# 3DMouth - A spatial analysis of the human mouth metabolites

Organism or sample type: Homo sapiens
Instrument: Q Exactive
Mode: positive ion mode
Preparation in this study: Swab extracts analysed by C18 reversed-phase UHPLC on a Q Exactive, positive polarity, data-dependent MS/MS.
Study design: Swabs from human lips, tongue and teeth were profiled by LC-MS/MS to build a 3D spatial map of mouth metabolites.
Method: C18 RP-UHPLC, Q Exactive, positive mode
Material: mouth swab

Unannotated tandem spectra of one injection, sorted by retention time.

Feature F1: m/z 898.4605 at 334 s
633.311:8, 434.209:5, 433.206:19, 417.211:12, 403.195:5, 389.179:7, 387.201:7, 345.154:5, 261.133:7, 249.133:6, 218.110:4, 217.107:36, 215.128:14, 187.096:38, 183.101:4, 173.081:38, 161.081:21, 156.073:9, 155.070:100, 143.070:17, 129.055:18, 127.075:4, 115.075:11, 111.044:41, 101.060:5, 83.050:9

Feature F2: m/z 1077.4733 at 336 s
433.206:9, 389.179:4, 366.173:4, 365.170:18, 323.113:6, 303.133:6, 261.133:6, 260.111:4, 259.107:32, 241.097:8, 231.113:8, 220.079:4, 219.076:35, 217.107:32, 215.118:4, 213.102:7, 193.097:27, 175.087:8, 175.050:5, 173.081:28, 156.073:8, 155.070:100, 149.071:32, 129.055:6, 127.075:5, 111.044:24, 107.070:5, 89.060:4, 83.050:6

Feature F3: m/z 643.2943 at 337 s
643.293:100, 433.204:1, 389.181:1, 316.152:1, 261.133:2, 217.107:5, 208.101:2, 187.096:4, 173.081:5, 155.070:17, 143.070:1, 133.086:1, 129.055:2, 127.075:1, 115.076:1, 111.044:6, 103.076:1, 89.060:2, 83.050:2

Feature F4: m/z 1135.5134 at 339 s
1135.513:100, 901.412:1, 689.313:2, 685.313:1, 615.271:1, 578.254:1, 577.257:1, 543.248:1, 473.209:2, 327.145:1, 217.110:1, 187.099:1, 173.082:1, 156.076:2, 155.070:7, 111.044:2

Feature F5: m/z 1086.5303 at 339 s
605.280:4, 433.206:12, 403.196:10, 389.180:8, 261.133:6, 217.107:27, 187.096:39, 173.081:23, 161.081:6, 156.073:8, 155.070:100, 143.070:5, 129.055:8, 115.075:6, 111.044:22, 83.050:7

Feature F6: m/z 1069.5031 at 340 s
433.206:8, 403.195:8, 389.180:6, 261.133:6, 217.107:23, 187.096:34, 173.081:21, 161.080:4, 156.073:8, 155.070:100, 129.055:8, 127.075:4, 115.075:4, 111.044:21, 83.050:8

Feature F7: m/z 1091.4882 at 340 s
1091.487:100, 931.428:2, 906.423:2, 905.400:5, 857.398:3, 832.380:3, 831.364:5, 716.330:2, 715.315:6, 690.318:3, 689.295:9, 641.278:5, 616.281:2, 615.262:7, 558.214:4, 536.213:2, 499.216:6, 473.197:6, 425.185:3, 399.162:5, 217.110:2, 187.096:5, 173.081:5, 156.074:4, 155.070:31, 127.077:2, 111.044:6, 83.050:4

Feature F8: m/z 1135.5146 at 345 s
1135.515:100, 1066.005:3, 455.672:3, 271.320:3, 270.320:19, 270.293:4, 217.110:5, 155.072:18, 111.045:5, 106.901:3, 101.025:3, 99.083:3

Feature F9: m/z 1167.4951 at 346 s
1167.493:100, 455.200:1, 251.137:1, 219.079:2, 217.109:1, 173.082:1, 156.076:4, 155.070:9, 127.077:1, 111.045:1

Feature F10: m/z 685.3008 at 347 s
685.303:100, 433.215:2, 268.983:2, 261.134:5, 219.077:7, 218.113:2, 217.110:13, 208.105:5, 187.096:5, 174.086:3, 173.081:15, 156.074:8, 155.070:49, 149.073:3, 147.103:2, 133.087:3, 129.055:6, 127.077:3, 115.077:2, 111.044:14, 103.076:11, 101.061:2, 89.061:5, 87.045:2, 83.050:4

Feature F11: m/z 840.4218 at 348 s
619.295:5, 433.206:10, 404.199:6, 403.196:28, 249.133:13, 217.107:26, 188.100:9, 187.096:100, 173.081:8, 161.081:27, 156.073:8, 155.070:99, 143.070:33, 129.055:17, 115.075:28, 111.044:59, 97.065:5, 83.050:11

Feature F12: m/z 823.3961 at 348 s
433.206:6, 404.199:4, 403.196:19, 249.133:5, 217.107:20, 188.100:8, 187.096:79, 173.081:11, 161.081:15, 156.073:9, 155.070:100, 143.070:19, 129.055:14, 115.075:20, 111.044:45, 83.050:10
